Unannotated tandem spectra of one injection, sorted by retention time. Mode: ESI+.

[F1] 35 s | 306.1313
84.962(3.9) 179.118(7.7) 214.928(4.6) 216.951(4.9) 218.984(6.6) 219.984(2.5) 220.981(2.0) 221.931(2.2) 234.961(5.8) 237.108(6.9) 240.108(2.8) 241.896(7.9) 241.918(4.1) 241.954(5.1) 242.068(2.0) 255.120(12.7) 259.930(3.5) 259.966(14.4) 265.103(5.7) 273.131(24.1) 283.115(100.0) 287.960(5.6) 301.125(49.7) 306.127(2.2).

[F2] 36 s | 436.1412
84.960(3.3) 190.989(10.2) 192.986(2.4) 200.973(14.2) 202.971(2.8) 216.951(11.8) 218.984(100.0) 219.985(6.7) 220.982(27.2) 232.929(2.4) 234.961(10.5) 242.000(2.1) 362.282(6.0) 385.131(54.5) 413.124(79.1).

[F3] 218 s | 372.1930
241.097(10.4) 259.108(100.0) 372.192(20.1).

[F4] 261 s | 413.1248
86.097(2.8) 168.970(7.1) 184.965(4.1) 212.959(74.3) 213.967(4.1) 230.970(6.0) 231.978(2.6) 241.027(2.4) 242.035(3.2) 269.022(6.8) 270.030(100.0) 285.054(2.6) 288.040(11.8) 298.097(3.7) 311.056(3.5) 312.077(3.7) 326.092(8.2) 344.103(2.4) 372.098(18.5) 390.109(3.9).

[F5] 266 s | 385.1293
86.097(2.4) 168.969(6.5) 184.964(2.9) 209.129(3.8) 212.959(50.0) 213.967(5.5) 230.970(4.4) 231.978(3.8) 242.035(2.9) 244.051(3.1) 250.144(2.3) 268.035(2.5) 270.030(100.0) 288.040(10.5) 298.098(2.5) 301.048(2.3) 311.056(3.7) 312.077(3.3) 344.103(3.8) 362.114(3.9).

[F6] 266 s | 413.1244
86.097(2.8) 168.969(5.6) 184.964(2.5) 212.959(48.0) 213.967(5.7) 230.970(4.3) 231.978(3.8) 242.035(3.6) 244.051(2.9) 255.043(2.8) 269.022(2.3) 270.030(100.0) 283.038(2.6) 288.040(11.5) 298.097(3.5) 301.048(4.6) 311.057(3.5) 312.077(4.0) 326.092(7.7) 372.098(18.5) 390.109(4.1).

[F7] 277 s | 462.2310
86.097(8.1) 120.081(4.6) 190.061(2.7) 198.077(5.5) 200.046(38.0) 217.072(2.7) 218.056(14.4) 253.155(3.1) 285.135(44.9) 303.145(16.0) 331.140(100.0) 333.220(2.9) 345.154(3.8) 349.173(2.0) 416.227(4.6) 444.213(4.1) 462.236(17.6).

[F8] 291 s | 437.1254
86.097(9.5) 157.990(4.1) 226.055(4.0) 237.068(4.6) 239.047(4.6) 240.053(4.3) 251.047(4.8) 253.027(9.7) 253.064(17.4) 267.043(6.3) 268.052(7.3) 269.058(10.2) 270.030(4.1) 271.038(4.9) 278.108(14.6) 280.087(15.4) 281.059(44.9) 286.061(16.1) 292.087(5.6) 295.074(26.3) 296.118(17.3) 299.069(9.0) 306.102(4.4) 309.053(4.7) 309.090(15.1) 310.097(4.7) 324.113(100.0) 338.092(4.8).

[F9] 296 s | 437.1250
111.105(4.2) 209.036(5.3) 226.055(5.6) 227.046(4.4) 237.068(4.8) 240.055(5.5) 251.048(4.9) 253.027(14.2) 253.064(21.7) 258.066(4.0) 265.064(4.4) 265.100(4.9) 267.043(3.5) 268.052(9.0) 269.058(12.2) 271.038(7.3) 278.108(14.6) 280.087(7.5) 281.059(44.7) 286.061(24.1) 294.066(3.8) 295.074(17.3) 296.118(13.3) 299.069(13.2) 309.053(7.3) 309.090(17.5) 310.097(4.3) 324.113(100.0).

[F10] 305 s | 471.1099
86.097(11.3) 120.081(4.2) 204.983(4.8) 209.091(3.3) 215.040(3.8) 222.993(3.5) 239.048(15.5) 241.003(2.8) 260.037(3.8) 267.041(4.7) 269.036(2.9) 284.097(10.4) 287.048(7.2) 295.038(5.2) 297.068(3.6) 303.043(12.9) 312.092(100.0) 313.049(4.0) 315.043(10.2) 316.051(3.0) 329.058(11.0) 330.066(12.3) 340.087(6.3) 343.074(4.7) 354.210(7.0) 358.098(35.2) 386.093(3.2) 412.187(3.5).

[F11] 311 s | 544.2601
86.097(4.6) 366.166(2.5) 368.180(2.2) 384.177(2.5) 393.150(3.6) 406.159(6.4) 408.176(17.0) 411.162(2.5) 422.153(3.0) 424.171(7.6) 426.186(41.8) 429.175(2.2) 440.165(4.3) 442.181(7.3) 444.196(31.5) 458.176(2.0) 462.207(100.0) 480.218(2.3) 498.229(8.6) 503.233(2.0).

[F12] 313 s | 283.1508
151.087(2.3) 177.089(100.0) 192.139(5.3) 207.099(13.5) 238.144(2.5) 265.155(13.5).

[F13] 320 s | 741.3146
140.016(4.6) 144.011(9.1) 157.990(4.1) 158.026(5.1) 200.001(3.6) 211.089(4.9) 215.084(9.0) 225.105(4.2) 229.076(3.5) 229.100(8.1) 240.068(19.1) 242.085(3.6) 243.116(3.2) 256.063(17.7) 257.071(11.2) 257.095(3.1) 309.126(10.6) 311.142(58.0) 323.142(8.3) 324.088(3.7) 325.157(53.2) 355.132(100.0) 369.147(92.5) 410.173(4.1) 422.187(8.7) 468.192(7.0) 482.172(3.5) 500.181(9.5).

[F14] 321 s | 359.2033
86.097(3.2) 166.123(2.8) 172.112(2.4) 177.089(83.8) 200.107(100.0) 207.099(30.0) 214.123(2.1) 228.102(15.6) 253.141(2.0) 283.152(3.2).

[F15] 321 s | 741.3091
144.011(7.2) 157.990(3.5) 187.053(3.3) 197.073(3.4) 198.082(3.0) 215.084(12.3) 228.068(2.9) 229.077(2.5) 229.100(2.9) 240.068(15.5) 242.085(3.0) 243.080(3.3) 255.078(2.7) 256.063(12.9) 257.072(8.0) 273.090(2.5) 309.127(9.2) 311.142(59.6) 324.085(3.4) 325.094(2.6) 325.157(8.0) 355.132(100.0) 369.148(12.4) 379.132(3.6) 396.161(3.2) 422.186(6.5) 468.191(6.4) 500.181(5.8).

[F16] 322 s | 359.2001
166.123(2.4) 177.089(45.2) 200.107(100.0) 207.099(15.9) 228.102(16.6) 283.152(2.0) 359.197(4.8).

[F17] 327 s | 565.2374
86.097(2.7) 408.173(3.1) 429.160(2.0) 437.201(4.0) 439.180(2.2) 440.187(6.6) 450.173(2.1) 463.181(2.4) 465.197(9.2) 468.183(2.8) 481.191(5.9) 483.207(59.9) 486.193(8.0) 501.218(94.9) 504.204(12.5) 519.228(100.0) 529.232(2.4).

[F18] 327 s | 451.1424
86.097(13.4) 157.990(4.2) 177.089(100.0) 202.988(7.7) 207.099(67.8) 227.061(4.3) 239.011(4.1) 240.033(4.6) 241.063(5.7) 251.048(5.0) 251.084(13.5) 253.063(7.5) 253.141(10.0) 267.079(5.2) 269.059(6.4) 279.079(18.2) 281.058(5.5) 282.070(4.1) 283.152(41.4) 292.123(6.5) 295.074(87.7) 301.163(7.0) 310.135(4.7) 320.119(4.8) 323.069(43.1) 329.193(5.7) 338.129(44.7) 415.302(4.5).

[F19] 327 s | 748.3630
92.896(2.3) 101.065(2.4) 437.199(3.6) 440.189(5.1) 465.198(8.7) 481.194(4.8) 483.208(65.9) 484.217(2.8) 486.193(6.5) 501.218(100.0) 504.207(14.4) 519.228(82.8).

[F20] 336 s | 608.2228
86.097(3.8) 234.996(8.0) 281.001(2.7) 289.007(4.0) 303.023(2.8) 341.039(4.9) 342.044(5.9) 343.053(5.7) 344.061(5.9) 354.046(3.5) 355.054(8.5) 356.060(5.2) 357.069(49.6) 372.056(5.6) 425.095(9.0) 437.094(7.9) 455.106(3.3) 501.163(3.0) 504.151(10.6) 516.144(2.8) 521.188(14.9) 531.173(9.3) 534.157(8.4) 548.174(3.4) 549.185(100.0) 567.195(85.8) 585.203(6.3) 590.209(6.0).

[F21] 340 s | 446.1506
90.948(4.2) 154.159(2.9) 179.144(3.4) 212.013(3.3) 221.998(3.9) 238.030(5.3) 251.000(4.1) 252.009(6.3) 252.080(6.5) 266.060(3.2) 286.184(5.8) 287.185(6.8) 293.010(3.7) 294.091(9.3) 322.087(11.8) 336.103(3.8) 340.097(5.9) 349.073(11.4) 364.097(12.2) 367.084(60.3) 369.243(4.0) 382.108(100.0) 385.094(13.4) 390.100(4.3) 396.086(4.5) 400.117(4.3) 405.124(31.6) 414.097(4.6).

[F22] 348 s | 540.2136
86.097(6.7) 140.016(13.8) 156.047(7.6) 158.026(14.6) 176.037(5.8) 201.069(4.7) 212.037(4.7) 223.089(4.9) 225.105(16.1) 226.112(4.1) 228.032(4.1) 242.084(3.8) 243.115(9.9) 254.084(21.3) 269.095(7.4) 270.079(16.2) 271.086(11.3) 287.106(6.4) 295.110(4.6) 324.089(8.8) 337.157(12.6) 339.173(83.2) 353.124(5.0) 383.163(100.0) 407.162(5.5) 424.189(3.9) 450.218(7.1) 453.170(4.0).

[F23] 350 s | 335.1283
90.948(20.1) 99.949(12.6) 101.964(12.9) 113.964(18.3) 114.972(9.9) 121.966(7.8) 129.959(13.7) 130.967(11.9) 131.003(9.2) 131.974(8.2) 138.959(11.1) 143.974(16.6) 150.993(9.0) 155.003(16.4) 156.970(21.1) 170.998(10.7) 173.014(26.0) 182.050(12.5) 186.021(8.7) 191.024(31.4) 198.854(14.5) 208.883(51.6) 214.040(19.6) 226.894(60.5) 230.011(7.8) 270.839(100.0) 288.850(14.8) 293.855(50.2).

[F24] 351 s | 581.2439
86.097(6.4) 140.016(6.0) 156.047(3.9) 158.026(8.9) 176.037(3.6) 202.016(3.6) 225.105(8.2) 243.116(7.2) 254.084(16.7) 256.099(3.9) 269.094(5.2) 270.078(13.4) 271.086(8.7) 287.106(4.9) 295.111(2.7) 324.088(4.9) 337.158(9.3) 339.129(3.3) 339.173(62.2) 353.127(3.5) 383.163(100.0) 407.164(5.2) 424.190(5.5) 450.215(6.6) 453.168(2.8) 464.197(3.3) 527.179(2.8) 545.189(3.0).

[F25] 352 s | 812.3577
126.022(2.8) 148.004(6.0) 290.015(3.0) 317.038(3.8) 337.253(4.0) 355.056(2.2) 395.256(2.7) 413.267(2.7) 462.268(7.3) 463.269(2.7) 489.162(5.9) 490.171(22.2) 500.156(8.2) 503.182(3.7) 505.196(9.0) 515.180(14.3) 516.189(10.2) 518.166(5.4) 533.190(100.0) 534.199(4.8) 536.177(5.2) 538.281(3.1) 551.200(88.5) 552.204(4.7) 554.188(18.5) 569.211(51.8) 570.219(2.4).

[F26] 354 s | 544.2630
126.022(5.8) 253.195(11.4) 254.198(5.1) 285.181(3.7) 286.184(4.3) 337.252(5.0) 338.256(3.5) 378.165(3.1) 382.159(5.8) 390.165(8.5) 396.177(4.1) 404.144(3.3) 406.159(8.0) 408.175(35.3) 411.161(5.2) 422.155(4.7) 424.170(12.3) 426.186(100.0) 440.165(10.1) 444.196(28.2) 462.206(27.7) 462.268(6.8) 463.270(7.3) 464.269(5.1) 476.187(4.2) 516.185(3.5) 534.193(3.4) 535.196(3.2).

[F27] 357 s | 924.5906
126.022(18.4) 159.117(2.6) 199.148(4.6) 208.064(6.3) 209.133(9.3) 213.163(4.3) 225.164(2.1) 227.144(8.6) 227.179(3.9) 319.242(18.5) 337.253(39.2) 462.268(100.0) 480.278(28.1) 498.289(11.4) 516.300(2.1).

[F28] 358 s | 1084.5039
290.014(2.4) 407.090(2.3) 490.172(4.3) 500.156(7.9) 515.180(15.3) 516.188(4.0) 518.169(4.5) 533.190(50.1) 536.180(6.2) 551.201(100.0).

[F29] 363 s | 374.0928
114.055(4.6) 192.023(2.2) 222.034(5.4) 235.005(2.0) 250.028(2.7) 251.037(5.0) 253.987(2.2) 264.044(2.0) 266.024(2.3) 268.039(52.1) 269.047(5.1) 274.053(25.0) 277.016(6.6) 282.054(2.1) 286.049(2.0) 290.995(2.1) 291.055(3.1) 292.065(4.4) 295.027(9.8) 300.032(7.2) 310.049(2.8) 318.043(6.7) 328.060(10.7) 333.066(100.0) 333.167(19.9) 351.077(57.5) 356.266(7.4) 374.093(14.3).

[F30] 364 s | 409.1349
115.960(7.6) 133.970(7.5) 217.159(41.5) 232.182(100.0) 237.021(4.8) 249.196(8.1) 250.200(17.9) 263.212(6.4) 264.215(13.7) 265.052(8.2) 294.091(5.0) 296.087(6.6) 306.109(11.2) 309.042(24.7) 310.050(6.6) 311.037(14.0) 314.097(6.6) 324.119(8.4) 327.052(6.6) 329.049(8.2) 333.067(11.6) 348.102(10.4) 351.089(24.4) 355.263(14.9) 366.113(44.2) 368.109(35.0) 380.092(16.4) 386.118(6.7).

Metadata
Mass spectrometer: Q Exactive
Extract: PPL SPE, not acidified
Run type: medium control
Medium: iron-supplemented medium
Method: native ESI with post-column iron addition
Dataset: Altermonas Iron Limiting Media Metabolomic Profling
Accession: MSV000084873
